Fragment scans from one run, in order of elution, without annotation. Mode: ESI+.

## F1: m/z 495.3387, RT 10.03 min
133.081=8%;140.972=9%;143.137=11%;158.966=26%;209.826=9%;226.952=100%;239.043=9%;242.280=24%;270.318=15%;288.925=22%;290.928=8%;294.175=8%;321.859=9%;345.304=9%;353.419=9%;362.927=25%;413.259=20%;420.376=9%;426.141=8%;426.461=9%;430.799=8%;431.241=9%;445.997=9%;453.790=16%;471.797=8%;471.918=9%;476.246=8%;490.544=8%;492.548=12%;492.838=8%;493.242=10%;493.386=14%;493.551=21%

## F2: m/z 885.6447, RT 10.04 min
158.962=7%;226.957=19%;231.196=8%;242.282=8%;269.955=8%;270.982=8%;284.270=9%;338.958=8%;351.749=8%;362.927=12%;405.857=8%;410.466=16%;411.235=8%;413.267=29%;415.280=9%;451.384=9%;456.829=13%;476.207=7%;494.572=56%;494.699=13%;495.301=100%;495.565=29%;496.303=48%;497.304=22%;516.705=8%;524.624=9%;531.864=9%;537.325=9%;558.559=10%;567.886=8%;751.044=8%;753.484=7%;796.910=11%;821.424=11%;862.398=8%;881.588=8%

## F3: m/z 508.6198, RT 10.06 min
144.077=100%;151.893=66%;158.963=71%;226.951=63%;238.905=75%;240.267=59%;270.312=58%;271.310=86%;294.933=66%;303.154=61%;325.661=75%;354.082=61%;371.165=76%;396.975=93%;397.804=71%;414.769=54%;437.188=80%;439.143=51%;451.888=85%;463.180=70%;473.459=59%;486.502=78%;489.817=75%;505.346=78%

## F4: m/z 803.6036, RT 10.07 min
122.857=8%;133.980=11%;158.964=10%;189.162=9%;226.950=25%;267.141=9%;272.708=11%;329.237=9%;378.815=8%;385.268=10%;413.265=100%;413.307=14%;414.271=28%;415.272=9%;430.915=8%;445.317=8%;465.203=7%;466.539=10%;467.339=7%;485.278=8%;498.833=11%;498.905=8%;500.733=8%;515.833=10%;575.284=8%;599.172=7%;624.797=8%;666.822=6%;671.957=8%;685.576=9%;733.540=12%;735.470=7%;760.788=10%;800.375=9%;801.605=9%;801.687=8%

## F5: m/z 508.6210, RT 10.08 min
66.962=45%;116.104=49%;158.965=43%;158.990=48%;173.058=38%;193.084=40%;226.096=38%;226.950=48%;232.129=47%;241.025=42%;268.296=45%;276.149=38%;306.892=54%;320.681=52%;329.236=42%;336.807=40%;370.315=46%;371.156=37%;372.163=49%;374.158=44%;377.059=49%;377.801=40%;412.466=39%;413.259=100%;417.741=45%;439.149=42%;440.162=56%;441.893=44%;455.486=39%;458.110=56%;465.001=63%;465.160=40%;490.495=38%;492.558=42%;506.555=38%

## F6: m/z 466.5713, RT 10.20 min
130.998=54%;158.959=66%;184.886=82%;226.958=83%;242.284=58%;269.157=58%;271.319=54%;277.175=66%;294.936=61%;297.052=72%;386.205=72%;391.384=74%;401.483=65%;427.282=74%;428.276=100%;428.328=54%;463.286=63%;464.289=57%;464.730=78%

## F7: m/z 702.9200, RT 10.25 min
158.961=27%;226.951=75%;227.952=7%;242.916=8%;249.149=8%;261.202=9%;309.158=8%;310.921=11%;349.241=8%;362.925=51%;364.931=8%;365.148=9%;365.269=8%;368.261=11%;376.880=10%;390.663=8%;412.283=8%;430.912=100%;432.913=13%;440.149=7%;498.901=29%;499.894=10%;502.830=8%;566.878=27%;566.915=10%;568.890=8%;598.487=8%;634.873=17%;645.278=8%;692.839=10%;699.412=10%;699.454=9%;699.489=9%;700.471=8%;700.535=10%;701.395=14%

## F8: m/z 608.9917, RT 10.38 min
158.965=44%;191.077=38%;200.946=100%;219.921=43%;226.950=74%;227.955=42%;243.954=52%;265.968=60%;266.897=40%;270.881=48%;283.327=55%;301.172=45%;305.852=40%;333.849=49%;355.251=43%;360.880=38%;403.296=44%;404.916=38%;414.809=41%;442.885=38%;465.731=46%;470.838=47%;472.902=40%;510.572=38%;532.795=42%;539.596=47%;540.808=42%;540.887=49%;603.963=41%;605.417=40%;606.433=38%;607.396=36%;608.993=41%

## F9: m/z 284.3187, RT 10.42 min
77.988=47%;138.960=49%;147.995=58%;182.883=47%;192.870=42%;226.247=48%;243.886=100%;244.876=48%;246.888=53%;252.261=47%;266.281=43%;268.294=53%;281.954=44%

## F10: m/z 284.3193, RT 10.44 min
69.055=73%;82.997=77%;95.084=69%;111.116=71%;117.087=79%;124.121=87%;153.862=79%;153.959=81%;158.889=100%;166.806=79%;172.053=92%;184.010=79%;222.005=94%;223.201=67%;243.883=81%;245.882=71%;249.186=96%;262.798=88%;263.880=75%;268.298=73%;282.277=67%

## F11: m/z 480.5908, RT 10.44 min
107.968=82%;133.087=98%;233.223=92%;242.280=62%;256.280=82%;299.198=63%;304.240=72%;342.199=60%;343.131=85%;370.888=58%;379.409=100%;441.296=75%;466.518=83%;477.000=53%;478.225=45%

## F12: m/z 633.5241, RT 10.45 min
123.917=21%;155.068=18%;158.963=55%;215.095=26%;226.953=100%;226.987=22%;270.974=17%;293.153=27%;295.092=25%;296.183=19%;338.239=17%;349.180=17%;358.146=20%;360.946=21%;362.929=94%;366.947=22%;369.162=18%;374.880=20%;382.843=18%;394.190=20%;404.904=15%;430.916=78%;431.915=20%;440.147=17%;494.546=26%;498.908=32%;507.344=37%;515.712=22%;566.879=14%;598.412=18%;616.583=24%;630.451=16%;630.539=20%;631.436=40%

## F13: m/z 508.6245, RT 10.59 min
158.959=38%;160.960=38%;182.895=32%;226.032=44%;226.949=31%;252.878=46%;263.128=34%;270.319=40%;271.324=32%;274.800=36%;292.071=32%;306.891=29%;359.390=38%;371.158=59%;372.175=32%;374.881=32%;375.200=32%;414.783=31%;439.152=100%;440.156=26%;442.298=23%;447.387=36%;453.782=30%;458.943=31%;491.573=34%;492.588=39%;505.418=26%;506.312=32%;506.361=27%;506.477=38%;506.560=65%

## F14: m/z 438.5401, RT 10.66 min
80.935=16%;184.886=18%;185.883=17%;186.223=17%;195.122=16%;215.125=15%;215.257=16%;232.204=17%;232.923=17%;235.133=21%;279.116=16%;286.316=20%;291.168=19%;296.095=16%;301.167=15%;306.892=25%;307.213=18%;310.311=17%;322.876=17%;324.215=16%;346.787=15%;360.441=17%;368.766=18%;371.162=100%;380.377=16%;385.013=16%;397.117=16%;399.197=19%;406.223=20%;409.964=19%;420.269=16%;435.307=15%;436.388=20%;436.500=17%

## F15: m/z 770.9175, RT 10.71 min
156.986=8%;158.961=27%;159.967=8%;184.889=8%;218.009=8%;226.951=100%;227.945=9%;235.133=10%;236.135=8%;256.958=9%;268.090=7%;270.978=7%;289.104=9%;290.201=7%;300.849=8%;320.858=9%;352.842=7%;362.928=11%;364.935=10%;371.165=8%;391.210=9%;404.130=11%;414.788=8%;430.915=36%;454.788=9%;498.903=43%;500.918=8%;566.718=8%;566.899=30%;568.885=11%;570.804=8%;610.866=8%;634.881=24%;673.621=7%;682.206=9%;768.814=8%

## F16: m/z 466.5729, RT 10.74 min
60.963=70%;129.986=44%;146.126=57%;158.970=57%;224.858=46%;226.946=100%;255.169=58%;262.919=51%;265.967=46%;273.148=49%;292.252=58%;296.335=57%;320.980=43%;331.029=46%;352.801=62%;382.323=44%;405.203=48%;426.222=52%;430.903=43%;448.483=48%;463.302=46%;464.352=59%;464.524=51%

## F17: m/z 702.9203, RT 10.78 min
90.923=7%;158.964=21%;171.030=9%;226.953=63%;227.962=11%;255.240=6%;294.943=16%;296.861=6%;334.344=7%;362.928=41%;363.005=7%;363.931=11%;365.964=6%;390.190=6%;415.293=6%;430.915=100%;431.917=16%;469.954=7%;485.893=7%;494.573=10%;498.907=32%;499.908=7%;499.986=6%;503.168=7%;566.893=17%;567.898=7%;568.904=7%;575.834=6%;611.805=7%;617.384=8%;634.485=6%;634.886=6%;635.890=6%;637.867=7%;669.978=6%;701.405=13%

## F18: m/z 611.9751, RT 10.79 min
146.112=36%;150.127=30%;158.966=39%;183.114=28%;184.887=29%;185.133=28%;200.955=26%;226.951=100%;227.961=28%;282.327=27%;336.038=39%;355.120=27%;362.926=22%;367.271=24%;369.253=24%;375.296=29%;410.151=28%;430.907=26%;442.873=24%;452.824=26%;456.843=26%;472.888=25%;472.937=24%;473.844=24%;473.910=25%;477.912=26%;480.042=25%;494.554=26%;515.974=29%;544.992=28%;548.737=24%;564.578=24%;565.628=26%;608.665=35%;608.939=26%;609.447=22%

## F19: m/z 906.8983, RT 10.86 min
147.085=10%;158.964=20%;226.951=100%;227.953=13%;235.125=11%;252.886=12%;286.910=12%;294.941=27%;299.190=11%;301.151=9%;346.015=12%;362.925=32%;394.897=11%;430.914=48%;480.242=11%;493.214=9%;494.564=19%;498.898=35%;533.256=12%;566.894=46%;601.185=9%;628.823=10%;634.880=39%;635.989=10%;686.723=10%;702.863=46%;770.860=20%;781.538=10%;800.341=10%;821.716=9%;842.795=11%;891.442=10%;895.880=10%;902.539=15%;902.742=9%;903.564=12%

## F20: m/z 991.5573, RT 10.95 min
158.962=49%;180.136=19%;200.948=17%;215.152=23%;226.951=100%;235.137=20%;320.863=18%;329.243=22%;362.924=29%;373.239=17%;378.900=25%;420.878=17%;430.912=31%;454.497=17%;482.547=34%;488.795=21%;494.572=52%;592.813=19%;624.180=20%;636.886=18%;646.848=19%;660.784=20%;689.431=17%;719.861=23%;777.847=18%;787.846=20%;796.696=18%;808.364=17%;855.835=17%;859.542=19%;859.833=18%;863.315=32%;906.104=19%;925.560=17%;927.341=19%;953.765=17%

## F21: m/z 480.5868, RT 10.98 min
158.962=83%;177.110=48%;180.984=46%;226.952=43%;242.287=71%;256.260=48%;256.291=100%;257.269=49%;257.306=45%;280.095=44%;305.208=45%;345.015=43%;441.296=90%;442.298=77%;450.509=49%;477.343=35%;478.239=85%;478.454=45%;478.511=68%;478.755=43%

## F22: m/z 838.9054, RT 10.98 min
135.116=7%;158.961=15%;158.980=8%;169.174=8%;172.036=7%;209.792=7%;226.952=100%;227.958=8%;294.938=8%;305.163=7%;319.883=7%;336.920=7%;359.875=7%;362.926=15%;369.091=7%;373.158=8%;421.895=8%;423.216=7%;430.911=26%;432.477=7%;439.294=7%;455.129=7%;498.897=7%;516.478=8%;537.905=9%;566.819=9%;566.885=29%;571.899=8%;634.885=12%;650.851=7%;693.815=7%;699.114=8%;702.867=50%;703.863=7%;770.862=11%;835.626=7%

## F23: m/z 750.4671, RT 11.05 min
226.950=8%;693.342=4%;709.379=100%;710.384=53%;711.379=50%;712.382=28%;713.382=7%

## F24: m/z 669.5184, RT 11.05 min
128.954=11%;158.964=45%;226.951=100%;231.194=17%;243.944=15%;252.876=11%;283.267=27%;284.266=15%;294.941=15%;305.173=14%;311.295=14%;320.296=11%;362.923=48%;398.966=11%;430.831=11%;430.912=23%;469.909=13%;494.577=11%;498.916=11%;504.764=12%;510.854=13%;537.563=14%;539.600=11%;590.415=11%;611.738=12%;625.424=11%;636.835=11%;639.554=12%;659.443=12%;666.154=13%;666.354=13%;666.696=14%;666.991=11%;667.411=13%;667.988=13%

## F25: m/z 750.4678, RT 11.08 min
226.952=5%;693.351=3%;694.362=6%;695.348=5%;709.382=100%;710.385=53%;711.381=51%;712.383=28%;713.389=7%

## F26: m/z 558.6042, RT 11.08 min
95.081=42%;137.000=38%;158.960=31%;216.922=31%;226.953=100%;243.171=41%;272.274=43%;277.082=48%;284.911=41%;294.941=40%;303.098=43%;311.301=37%;322.862=32%;352.806=36%;352.907=39%;354.891=35%;355.892=33%;362.918=53%;363.933=34%;370.105=42%;420.885=34%;422.881=34%;449.395=48%;488.865=42%;490.781=40%;493.849=41%;519.776=41%;521.397=48%;555.290=31%;555.341=41%;556.355=36%;556.464=36%

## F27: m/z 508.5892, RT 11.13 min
62.907=29%;135.129=34%;143.092=42%;175.954=29%;189.098=39%;203.953=28%;226.215=27%;228.095=36%;256.263=100%;258.264=30%;271.312=29%;272.162=25%;284.294=30%;285.294=30%;308.952=28%;371.161=29%;380.372=26%;438.206=31%;439.146=32%;471.376=32%;477.062=31%;495.703=41%;502.677=26%;505.296=29%;505.518=28%;506.524=32%;506.566=27%

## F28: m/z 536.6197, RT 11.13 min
158.150=44%;158.962=49%;164.078=41%;202.107=63%;226.952=58%;228.965=40%;256.257=44%;268.961=46%;270.320=44%;272.924=46%;273.332=38%;284.298=88%;285.292=100%;310.241=42%;336.931=57%;341.350=46%;372.163=43%;404.920=49%;441.298=51%;451.505=44%;466.228=48%;469.926=46%;471.802=46%;472.903=42%;492.542=26%;493.551=34%;504.362=57%;524.882=41%;533.253=32%;533.337=47%;533.395=44%;534.566=60%

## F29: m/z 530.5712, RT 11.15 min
158.963=37%;184.884=19%;226.952=100%;227.958=21%;288.259=16%;294.929=18%;320.866=20%;329.344=16%;429.004=18%;430.918=14%;462.121=21%;528.562=39%;528.998=20%

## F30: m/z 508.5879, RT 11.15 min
130.100=26%;157.138=23%;216.921=23%;219.927=26%;226.949=42%;249.112=28%;254.284=23%;256.264=100%;257.269=29%;266.854=27%;270.314=31%;272.734=27%;277.798=32%;284.292=94%;298.322=25%;310.315=32%;312.329=62%;324.330=26%;362.935=32%;369.817=25%;371.155=31%;372.171=24%;374.216=32%;381.297=30%;418.701=26%;434.768=28%;439.150=47%;441.302=26%;464.194=27%;467.953=23%;469.344=25%;486.273=31%;505.342=27%;505.510=40%;505.789=35%;506.305=31%

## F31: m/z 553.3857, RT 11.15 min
158.967=3%;226.263=3%;226.948=3%;228.232=3%;254.280=4%;256.263=3%;269.304=4%;284.290=4%;327.199=3%;406.763=4%;409.452=4%;441.216=11%;442.218=7%;464.517=3%;482.060=3%;484.966=3%;488.306=3%;494.433=4%;495.048=3%;497.277=100%;498.280=19%;499.300=5%;508.542=18%;509.541=9%;510.552=4%;550.621=11%;551.326=4%;551.630=7%

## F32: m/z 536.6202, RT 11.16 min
184.205=32%;193.040=32%;226.949=66%;256.268=40%;265.966=32%;268.948=36%;282.337=33%;284.298=100%;285.303=32%;294.936=36%;326.347=36%;359.030=32%;362.950=31%;385.169=32%;388.955=37%;430.456=37%;431.191=38%;444.716=32%;453.809=45%;467.841=50%;471.793=43%;479.273=33%;491.486=41%;492.555=67%;494.539=35%;495.314=48%;502.867=32%;503.331=39%;504.296=31%;532.537=34%;534.333=39%;534.601=89%;534.739=34%

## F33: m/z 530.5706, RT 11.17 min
90.980=22%;158.963=59%;185.883=21%;225.883=17%;226.807=17%;226.954=100%;252.870=26%;263.087=16%;277.186=18%;327.297=19%;329.254=25%;357.106=22%;358.212=15%;362.924=16%;374.886=15%;377.209=18%;404.679=15%;416.866=22%;487.397=15%;525.198=16%;525.476=15%;527.343=20%;528.552=15%

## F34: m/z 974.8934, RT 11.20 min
158.967=8%;216.924=8%;226.950=100%;227.944=8%;228.959=8%;244.964=10%;269.967=10%;294.944=9%;326.997=9%;343.888=7%;359.746=11%;362.925=19%;363.931=8%;364.939=8%;383.901=7%;406.751=7%;430.913=34%;430.963=9%;438.503=8%;439.506=13%;441.289=8%;444.464=10%;465.511=7%;469.331=9%;494.564=17%;566.887=11%;613.447=8%;630.298=9%;633.124=9%;634.878=12%;650.851=12%;702.863=41%;703.886=9%;770.680=8%;770.851=14%;838.856=12%

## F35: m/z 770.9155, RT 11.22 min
147.155=12%;159.003=12%;204.099=7%;227.006=100%;227.244=7%;228.009=18%;234.096=8%;235.195=15%;267.126=7%;289.167=7%;295.007=9%;302.949=8%;353.257=7%;363.015=39%;364.036=7%;397.292=8%;402.326=7%;417.116=16%;430.939=8%;431.020=35%;431.386=7%;433.028=9%;456.968=9%;465.418=7%;470.036=7%;473.187=32%;474.207=8%;499.021=48%;501.048=7%;501.516=7%;541.044=8%;549.232=7%;567.029=33%;635.031=10%;695.352=7%;703.035=15%

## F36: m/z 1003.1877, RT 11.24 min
159.000=13%;166.968=9%;227.005=49%;259.980=7%;292.007=7%;329.326=8%;349.951=7%;363.010=22%;380.022=8%;407.411=8%;431.019=11%;445.327=8%;447.467=9%;448.006=8%;471.288=7%;491.759=10%;494.686=100%;495.689=53%;496.685=9%;507.254=7%;509.714=7%;511.374=8%;523.720=8%;563.993=10%;567.026=14%;635.039=8%;658.607=8%;703.043=12%;728.946=7%;735.986=7%;800.982=7%;839.058=16%;871.994=8%;886.036=10%;998.633=9%;1000.953=8%

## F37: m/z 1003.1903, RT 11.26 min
159.002=10%;225.749=6%;227.004=42%;228.010=6%;243.997=6%;257.017=7%;295.011=12%;320.937=7%;363.014=19%;388.941=6%;431.018=10%;433.024=7%;448.007=6%;456.934=6%;467.651=7%;494.685=100%;495.688=52%;496.696=11%;524.944=6%;525.968=6%;534.381=6%;567.029=7%;635.025=8%;660.984=7%;677.484=6%;703.033=14%;770.045=7%;771.046=10%;773.810=7%;839.047=9%;898.980=6%;902.420=7%;934.000=8%;941.075=6%;973.859=6%;1000.968=6%

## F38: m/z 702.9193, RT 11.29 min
121.934=5%;132.868=5%;147.115=5%;158.963=38%;226.952=71%;246.915=5%;289.097=12%;294.937=10%;331.004=6%;345.159=29%;361.139=7%;362.926=40%;363.943=7%;402.222=7%;404.146=9%;428.094=5%;430.914=100%;431.924=11%;432.916=6%;495.336=6%;498.899=14%;499.905=7%;500.909=7%;553.351=5%;566.890=18%;567.894=11%;669.465=8%;669.962=11%;670.502=5%;698.989=9%;699.475=7%;699.511=8%;700.008=5%;700.167=5%;700.582=5%;701.394=9%

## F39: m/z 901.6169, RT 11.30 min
158.966=22%;167.141=12%;195.080=10%;226.949=100%;252.881=9%;287.119=9%;320.863=8%;329.244=9%;362.923=34%;394.350=10%;397.355=8%;430.917=29%;461.220=9%;464.212=8%;488.773=9%;498.919=14%;591.255=12%;634.799=11%;634.875=10%;662.929=10%;702.863=15%;711.389=12%;718.766=9%;762.818=10%;770.844=11%;796.819=12%;799.450=9%;823.501=9%;828.837=9%;832.582=9%;834.576=9%;843.559=10%;853.527=8%;883.535=11%;884.534=14%;899.199=10%

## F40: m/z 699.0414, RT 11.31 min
119.084=8%;136.108=7%;158.917=9%;158.963=9%;175.074=6%;189.164=8%;202.255=8%;226.949=100%;243.951=8%;258.962=8%;266.883=6%;283.164=7%;294.934=9%;311.292=7%;345.159=16%;352.798=7%;359.219=7%;362.928=22%;378.912=7%;380.890=8%;385.084=7%;401.244=6%;430.914=73%;469.362=7%;498.896=11%;533.305=7%;550.429=8%;566.887=37%;601.438=11%;626.847=7%;634.879=21%;663.457=8%;695.494=10%;696.657=10%;696.991=7%;697.442=8%

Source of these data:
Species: Cyanobacteria
Instrument: maXis
Preparation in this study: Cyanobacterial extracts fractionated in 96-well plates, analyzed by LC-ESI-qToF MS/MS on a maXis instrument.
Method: LC-ESI-qToF MS/MS, maXis
Title: Cyanobacteria
